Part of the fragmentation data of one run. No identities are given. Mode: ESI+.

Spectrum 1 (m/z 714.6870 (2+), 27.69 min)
Major (>25%): 105.070 386.341 415.376
Minor (<25%): 122.096 131.085 384.326 385.330 401.352 403.368 414.374

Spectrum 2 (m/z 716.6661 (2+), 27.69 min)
Major (>25%): 105.070 384.326 386.341 401.351
Minor (<25%): 122.096 131.085 358.310 387.344 403.367 667.610

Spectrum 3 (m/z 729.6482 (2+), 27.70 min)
Major (>25%): 105.070 131.085 384.326 386.342 401.353 412.357 429.383
Minor (<25%): 117.070 355.298 385.330

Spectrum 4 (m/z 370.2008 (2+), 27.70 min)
Major (>25%): 370.201
Minor (<25%): 70.065 84.081 86.060 133.064 198.185 199.188 222.111 328.154 352.188

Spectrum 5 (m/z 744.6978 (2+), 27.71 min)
Major (>25%): 105.070 384.326 386.341 401.353
Minor (<25%): 59.061 60.081 117.070 131.086 355.298 403.368

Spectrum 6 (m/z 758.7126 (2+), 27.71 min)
Major (>25%): 74.096 105.070 384.325 401.353 414.372
Minor (<25%): 58.065 117.070 131.086 386.341 431.398

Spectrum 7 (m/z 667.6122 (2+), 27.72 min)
Major (>25%): 100.112 105.070 382.387 383.393 384.326 384.401 386.341 649.650
Minor (<25%): 131.085 385.404

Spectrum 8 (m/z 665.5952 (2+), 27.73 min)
Major (>25%): 100.112 366.372 381.383 383.399 647.644
Minor (<25%): 55.054 83.085 117.138 364.357 384.326

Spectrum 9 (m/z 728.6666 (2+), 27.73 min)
Major (>25%): 105.070 384.325 386.341 401.352
Minor (<25%): 117.070 122.096 131.086 355.297 367.299 665.602

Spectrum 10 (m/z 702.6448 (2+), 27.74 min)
Major (>25%): 105.070 384.325 385.329 401.352 402.355
Minor (<25%): 117.070 131.085 355.299 356.302 666.598

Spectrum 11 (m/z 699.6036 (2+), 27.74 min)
Major (>25%): 105.070 382.310 384.326 401.353
Minor (<25%): 117.070 122.097 131.085 399.335 400.365 417.343

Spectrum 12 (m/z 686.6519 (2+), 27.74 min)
Major (>25%): 105.070 384.326 385.329 386.341 387.344
Minor (<25%): 106.073 117.070 131.085 402.354 404.372

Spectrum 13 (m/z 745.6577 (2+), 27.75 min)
Major (>25%): 105.070 384.326 386.341 387.345 401.352
Minor (<25%): 131.085 355.298 385.329 402.353 665.602

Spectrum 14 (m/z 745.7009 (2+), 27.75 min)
Major (>25%): 105.070 384.326 385.330 386.341 387.344 401.352
Minor (<25%): 60.081 117.070 402.356 665.599

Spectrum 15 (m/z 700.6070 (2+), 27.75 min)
Major (>25%): 105.070 384.327 385.330 386.341 401.356
Minor (<25%): 117.070 131.085 355.297 382.310 383.313

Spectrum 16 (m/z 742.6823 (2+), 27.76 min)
Major (>25%): 58.065 74.096 105.070 384.325 386.341 401.352
Minor (<25%): 171.055 355.297 403.368 414.372

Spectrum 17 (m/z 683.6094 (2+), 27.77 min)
Major (>25%): 100.112 105.070 381.384 382.387 383.389 384.326 401.352 647.635
Minor (<25%): 117.070 131.085

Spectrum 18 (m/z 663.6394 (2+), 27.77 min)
Major (>25%): 100.112 364.357 381.383 439.201 495.265 551.327 645.629
Minor (<25%): 117.139 383.139 607.390

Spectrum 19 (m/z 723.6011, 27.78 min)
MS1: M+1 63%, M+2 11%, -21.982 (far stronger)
Major (>25%): 723.600
Minor (<25%): 59.049 59.060 88.962 128.877 144.099 279.770 368.882 495.262 646.422

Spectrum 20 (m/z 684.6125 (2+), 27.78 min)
Major (>25%): 100.112 105.070 131.085 382.387 383.391 384.326 385.329 402.356 648.640
Minor (<25%): 117.069

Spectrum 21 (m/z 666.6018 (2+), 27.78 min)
Major (>25%): 100.112 381.383 382.386 383.399 384.402 648.648
Minor (<25%): 101.115 117.138 365.360 367.376

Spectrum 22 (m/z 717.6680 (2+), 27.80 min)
Major (>25%): 105.070 372.325 384.326 387.345 401.352 417.346
Minor (<25%): 131.086 382.310 385.329 399.336

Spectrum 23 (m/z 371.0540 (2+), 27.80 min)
Major (>25%): 116.968 195.036
Minor (<25%): 57.070 71.085 101.060 111.044 129.054 147.065 268.949 310.997

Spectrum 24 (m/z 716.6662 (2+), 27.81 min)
Major (>25%): 105.070 384.325 386.341 401.351
Minor (<25%): 117.070 131.085 355.300 358.310 375.336 403.367

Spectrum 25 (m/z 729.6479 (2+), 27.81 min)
Major (>25%): 105.070 131.085 384.325 386.341 401.353 412.357 429.383
Minor (<25%): 117.070 355.299 385.330

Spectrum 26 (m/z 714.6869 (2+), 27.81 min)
Major (>25%): 105.070 386.341 414.373 415.375
Minor (<25%): 122.096 131.085 358.310 384.325 385.330 403.369

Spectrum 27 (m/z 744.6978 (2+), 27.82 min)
Major (>25%): 105.070 384.326 386.341 401.352
Minor (<25%): 59.060 60.081 117.070 131.085 355.299 403.367

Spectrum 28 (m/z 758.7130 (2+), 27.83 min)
Major (>25%): 74.096 105.070 384.326 401.351 414.372
Minor (<25%): 58.065 117.069 122.096 131.086 386.342

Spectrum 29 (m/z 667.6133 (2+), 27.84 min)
Major (>25%): 100.112 105.070 382.388 383.394 384.326 384.401 386.341 649.649
Minor (<25%): 381.384 385.406

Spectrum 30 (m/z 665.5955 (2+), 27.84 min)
Major (>25%): 100.112 381.383 383.399 647.644
Minor (<25%): 83.085 105.070 117.138 364.357 366.372 384.326

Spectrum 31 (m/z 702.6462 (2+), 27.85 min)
Major (>25%): 105.070 131.085 384.325 385.329 401.352 402.356
Minor (<25%): 117.070 356.302 358.310 666.599

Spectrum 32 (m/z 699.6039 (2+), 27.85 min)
Major (>25%): 105.070 131.085 382.311 384.325 399.336 401.352
Minor (<25%): 117.070 122.096 400.361 417.343

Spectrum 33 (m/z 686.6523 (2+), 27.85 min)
Major (>25%): 105.070 384.326 385.329 386.341 387.345
Minor (<25%): 106.073 117.070 131.085 402.356 404.371

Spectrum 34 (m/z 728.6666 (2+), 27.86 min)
Major (>25%): 105.070 384.326 386.341 401.352
Minor (<25%): 117.070 131.086 355.300 403.367 647.632 665.597

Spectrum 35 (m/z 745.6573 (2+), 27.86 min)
Major (>25%): 105.070 384.326 385.328 386.341 387.345 401.352
Minor (<25%): 117.070 402.356 404.370 665.593

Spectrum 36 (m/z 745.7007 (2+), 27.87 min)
Major (>25%): 105.070 384.326 385.329 386.341 387.344 401.352
Minor (<25%): 131.086 355.298 402.354 665.595

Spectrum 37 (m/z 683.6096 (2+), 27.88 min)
Major (>25%): 100.112 105.070 381.383 382.386 383.390 384.325 401.352 647.635
Minor (<25%): 131.086 365.359

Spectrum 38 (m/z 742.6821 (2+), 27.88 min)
Major (>25%): 58.065 105.070 384.326 386.341 401.352
Minor (<25%): 74.096 117.070 355.297 403.368 414.374

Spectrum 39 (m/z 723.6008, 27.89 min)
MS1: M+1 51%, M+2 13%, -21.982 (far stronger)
Major (>25%): 723.599
Minor (<25%): 59.049 59.060 89.089 91.992 140.896 496.580 515.321

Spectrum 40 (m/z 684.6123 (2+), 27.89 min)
Major (>25%): 100.112 105.070 131.085 382.386 383.390 384.325 385.329 402.357 648.639
Minor (<25%): 117.070

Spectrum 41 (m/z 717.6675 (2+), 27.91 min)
Major (>25%): 105.070 131.086 372.325 384.325 387.344 401.352 417.346
Minor (<25%): 122.096 385.329 386.340

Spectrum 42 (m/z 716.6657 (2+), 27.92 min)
Major (>25%): 105.070 358.310 384.325 386.341 401.352 403.367
Minor (<25%): 122.096 131.085 355.301 667.620

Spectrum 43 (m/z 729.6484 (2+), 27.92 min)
Major (>25%): 105.070 131.085 384.325 386.341 401.352 412.356 429.384
Minor (<25%): 117.070 355.298 385.327

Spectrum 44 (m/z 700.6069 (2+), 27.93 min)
Major (>25%): 105.070 131.085 383.312 384.326 385.329 386.341 401.357 402.355
Minor (<25%): 117.070 382.308

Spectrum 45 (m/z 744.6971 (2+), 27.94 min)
Major (>25%): 105.070 384.326 386.341 401.352
Minor (<25%): 59.061 60.081 117.070 131.086 355.298 403.367

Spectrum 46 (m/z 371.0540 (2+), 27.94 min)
Major (>25%): 116.968 129.054 195.036
Minor (<25%): 57.070 71.085 101.060 111.044 147.065 268.950 310.996

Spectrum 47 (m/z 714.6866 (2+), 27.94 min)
Major (>25%): 105.070 386.341 414.372 415.376
Minor (<25%): 117.070 122.096 384.326 385.329 403.369 431.401

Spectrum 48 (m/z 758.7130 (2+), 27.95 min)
Major (>25%): 74.096 105.070 384.325 401.352 414.371
Minor (<25%): 58.065 131.085 355.296 386.340 431.399

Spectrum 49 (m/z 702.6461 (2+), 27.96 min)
Major (>25%): 105.070 131.085 384.326 385.329 401.352 402.355
Minor (<25%): 117.070 145.101 355.299 356.303

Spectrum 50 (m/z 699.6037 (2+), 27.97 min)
Major (>25%): 105.070 382.310 384.326 399.336 401.351
Minor (<25%): 117.070 122.096 131.086 355.297 400.362

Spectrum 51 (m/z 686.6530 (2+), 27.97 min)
Major (>25%): 105.070 384.326 385.329 386.341 387.344
Minor (<25%): 106.073 131.085 401.351 402.355 404.371

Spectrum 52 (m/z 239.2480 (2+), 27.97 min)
Major (>25%): 239.248
Minor (<25%): 89.060 101.107 109.809 116.968 117.971 130.158 157.170 196.039 197.040

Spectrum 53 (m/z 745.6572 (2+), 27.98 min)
Major (>25%): 105.070 384.325 385.330 386.340 387.345 401.352
Minor (<25%): 131.086 355.298 402.356 665.593

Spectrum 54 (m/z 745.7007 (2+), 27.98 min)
Major (>25%): 105.070 384.326 385.329 386.340 387.345 401.352
Minor (<25%): 131.086 355.299 402.355 665.597

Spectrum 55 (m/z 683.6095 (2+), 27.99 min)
Major (>25%): 100.112 105.070 381.384 382.387 383.390 384.326 401.351 647.635
Minor (<25%): 117.070 131.085

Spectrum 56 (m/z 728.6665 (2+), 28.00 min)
Major (>25%): 105.070 384.326 386.340 401.352
Minor (<25%): 91.997 117.070 131.086 145.101 355.298 382.386

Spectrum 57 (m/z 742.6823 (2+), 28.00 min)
Major (>25%): 58.065 105.070 384.325 386.341 401.351 403.367
Minor (<25%): 74.096 355.299 414.374 667.604

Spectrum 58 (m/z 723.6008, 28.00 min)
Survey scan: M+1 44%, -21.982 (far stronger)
Major (>25%): 723.600
Minor (<25%): 59.049 59.061 223.798 284.841 392.046

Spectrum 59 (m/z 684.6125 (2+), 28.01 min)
Major (>25%): 100.112 105.070 131.085 382.386 383.390 384.325 385.329 402.355 648.638
Minor (<25%): 117.070

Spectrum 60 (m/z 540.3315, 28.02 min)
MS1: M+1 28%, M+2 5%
Major (>25%): 53.893 59.049 90.060 122.059 283.242 346.044 356.078 384.942 433.715 483.342

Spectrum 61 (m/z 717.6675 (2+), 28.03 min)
Major (>25%): 105.070 131.085 372.325 384.326 385.328 387.344 401.352 417.347
Minor (<25%): 117.069 386.341

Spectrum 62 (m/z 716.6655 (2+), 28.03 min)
Major (>25%): 105.070 384.325 386.341 401.352
Minor (<25%): 117.070 122.096 131.086 355.299 358.309 403.368

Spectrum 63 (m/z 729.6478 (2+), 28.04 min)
Major (>25%): 105.070 117.070 131.085 384.325 386.341 401.352 412.356 429.383
Minor (<25%): 355.300 385.329

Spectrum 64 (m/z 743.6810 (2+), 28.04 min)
Major (>25%): 58.065 59.061 105.070 386.342 387.344
Minor (<25%): 384.327 385.328 401.349 415.370 484.474

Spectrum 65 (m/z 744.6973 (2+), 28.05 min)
Major (>25%): 105.070 384.325 386.341 401.352
Minor (<25%): 59.061 60.081 117.070 131.086 355.299 403.367

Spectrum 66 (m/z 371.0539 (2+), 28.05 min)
Major (>25%): 116.968 129.054 195.036
Minor (<25%): 57.070 71.086 101.060 111.044 147.065 268.949 329.006

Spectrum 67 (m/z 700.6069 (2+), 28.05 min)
Major (>25%): 105.070 122.096 131.085 384.325 385.329 386.341 401.358 402.355
Minor (<25%): 117.070 682.603

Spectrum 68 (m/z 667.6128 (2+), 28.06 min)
Major (>25%): 100.112 105.070 382.387 383.394 384.326 384.401 386.341 649.651
Minor (<25%): 131.085 385.405

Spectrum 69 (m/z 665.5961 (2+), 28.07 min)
Major (>25%): 100.112 381.383 383.399 647.644
Minor (<25%): 55.054 83.085 117.138 364.356 366.372 384.326

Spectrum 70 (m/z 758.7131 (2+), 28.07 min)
Major (>25%): 74.096 105.070 384.325 401.351 414.372
Minor (<25%): 58.065 131.085 386.340 412.359 431.398

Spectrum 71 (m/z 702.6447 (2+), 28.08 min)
Major (>25%): 105.070 131.085 384.325 385.329 401.352 402.355
Minor (<25%): 117.070 355.299 356.302 666.602

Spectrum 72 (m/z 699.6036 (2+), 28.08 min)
Major (>25%): 105.070 382.309 384.325 401.351
Minor (<25%): 122.096 131.086 355.299 399.336 400.363 417.343

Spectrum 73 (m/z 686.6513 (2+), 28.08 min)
Major (>25%): 105.070 384.326 385.329 386.341 387.344
Minor (<25%): 106.073 131.085 401.352 402.356 404.371

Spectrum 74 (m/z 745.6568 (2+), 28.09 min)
Major (>25%): 105.070 384.326 385.329 386.342 387.345 401.353
Minor (<25%): 355.299 402.355 404.371 665.593

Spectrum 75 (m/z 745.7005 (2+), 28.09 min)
Major (>25%): 105.070 384.325 385.328 386.340 387.344 401.353
Minor (<25%): 131.085 355.299 402.357 665.594

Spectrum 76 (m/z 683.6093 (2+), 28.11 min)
Major (>25%): 100.112 105.070 381.383 382.387 383.390 384.326 401.352 647.634
Minor (<25%): 131.086 365.359

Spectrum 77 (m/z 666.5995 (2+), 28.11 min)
Major (>25%): 100.112 381.383 382.386 383.399 384.402 648.647
Minor (<25%): 101.115 117.138 365.360 367.376

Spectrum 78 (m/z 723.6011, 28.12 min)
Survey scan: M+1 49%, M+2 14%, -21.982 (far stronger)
Major (>25%): 723.600
Minor (<25%): 59.049 59.061 112.001 236.084 389.331 454.802 550.924 713.173 721.127

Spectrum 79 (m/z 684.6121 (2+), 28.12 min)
Major (>25%): 100.112 105.070 131.085 382.388 383.390 384.325 385.329 402.355 648.639
Minor (<25%): 117.070

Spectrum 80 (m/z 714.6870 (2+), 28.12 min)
Major (>25%): 105.070 386.341 414.373 415.376
Minor (<25%): 122.096 131.086 384.326 385.330 401.353 403.366

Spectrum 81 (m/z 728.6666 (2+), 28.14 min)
Major (>25%): 105.070 384.325 386.343 401.352
Minor (<25%): 91.998 100.112 117.070 131.085 355.298 665.591

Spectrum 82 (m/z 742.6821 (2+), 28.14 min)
Major (>25%): 58.065 74.096 105.070 384.326 386.341 401.353
Minor (<25%): 122.097 131.086 403.365 414.369

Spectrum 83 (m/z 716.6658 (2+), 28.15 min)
Major (>25%): 105.070 384.325 386.341 401.351
Minor (<25%): 122.096 131.085 355.298 358.310 403.367 667.607

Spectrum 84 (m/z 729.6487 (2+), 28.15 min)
Major (>25%): 105.070 117.070 131.085 384.326 386.342 401.352 412.357 429.383
Minor (<25%): 145.101 385.328

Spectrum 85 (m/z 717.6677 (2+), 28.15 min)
Major (>25%): 105.070 131.085 372.324 382.309 384.326 387.344 401.352 417.347
Minor (<25%): 385.328 386.340

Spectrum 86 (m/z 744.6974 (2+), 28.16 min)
Major (>25%): 105.070 384.325 386.341 401.352 403.367
Minor (<25%): 59.061 60.081 131.085 355.300 667.612

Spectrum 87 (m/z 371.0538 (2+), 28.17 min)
Major (>25%): 116.968 129.054 195.036
Minor (<25%): 57.070 71.085 101.060 111.044 147.065 268.950 310.997

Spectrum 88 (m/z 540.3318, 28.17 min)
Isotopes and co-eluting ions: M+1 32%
Major (>25%): 76.928 101.060 108.071 232.755

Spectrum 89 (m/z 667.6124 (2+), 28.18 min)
Major (>25%): 100.112 105.070 382.386 383.394 384.326 384.401 386.341 649.650
Minor (<25%): 131.085 385.406

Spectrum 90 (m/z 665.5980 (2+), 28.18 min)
Major (>25%): 100.112 381.383 383.399 647.644
Minor (<25%): 83.085 105.070 117.138 364.357 366.372 384.325

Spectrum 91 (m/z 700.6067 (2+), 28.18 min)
Major (>25%): 105.070 117.069 122.096 131.085 383.313 384.327 385.328 386.341 399.338 401.356

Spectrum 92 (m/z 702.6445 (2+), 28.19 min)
Major (>25%): 105.070 384.325 385.329 401.352 402.355
Minor (<25%): 117.070 131.085 356.303 358.310 666.601

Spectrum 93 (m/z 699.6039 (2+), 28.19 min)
Major (>25%): 105.070 384.326 399.337 401.350
Minor (<25%): 117.070 122.096 131.085 382.311 400.364 417.345

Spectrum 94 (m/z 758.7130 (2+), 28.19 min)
Major (>25%): 74.096 105.070 384.326 401.353 414.373
Minor (<25%): 58.065 117.070 122.096 386.340 431.399

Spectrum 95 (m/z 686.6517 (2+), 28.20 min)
Major (>25%): 105.070 384.325 385.329 386.341 387.344
Minor (<25%): 106.073 117.070 131.085 402.355 404.371

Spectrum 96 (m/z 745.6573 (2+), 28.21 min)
Major (>25%): 105.070 384.326 385.328 386.341 387.344 401.353
Minor (<25%): 131.085 355.298 402.358 665.599

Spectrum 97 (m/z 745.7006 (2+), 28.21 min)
Major (>25%): 105.070 384.326 385.329 386.342 387.345 401.353
Minor (<25%): 131.085 355.299 402.356 665.595

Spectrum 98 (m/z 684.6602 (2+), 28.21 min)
Major (>25%): 100.112 105.070 117.070 131.086 382.386 383.389 384.325 385.329 402.355 648.638

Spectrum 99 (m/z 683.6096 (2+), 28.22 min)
Major (>25%): 100.112 105.070 381.383 382.386 383.390 384.325 401.352 647.634
Minor (<25%): 117.070 131.085

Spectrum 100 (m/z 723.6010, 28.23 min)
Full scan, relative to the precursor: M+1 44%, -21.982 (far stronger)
Major (>25%): 723.600
Minor (<25%): 50.998 59.049 59.060 68.080 121.939 184.987 285.910 327.725

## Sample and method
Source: Homo sapiens
Acquired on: Thermo Q Exactive Orbitrap
Preparation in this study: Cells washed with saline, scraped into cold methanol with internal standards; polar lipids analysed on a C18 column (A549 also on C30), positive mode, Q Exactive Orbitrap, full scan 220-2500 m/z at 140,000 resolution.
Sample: treatment: 13C3 serine tracer; time: 24 hours; material: lung cancer cells; strain: A549; method: reversed phase C30, positive mode; genotype: wild type
Data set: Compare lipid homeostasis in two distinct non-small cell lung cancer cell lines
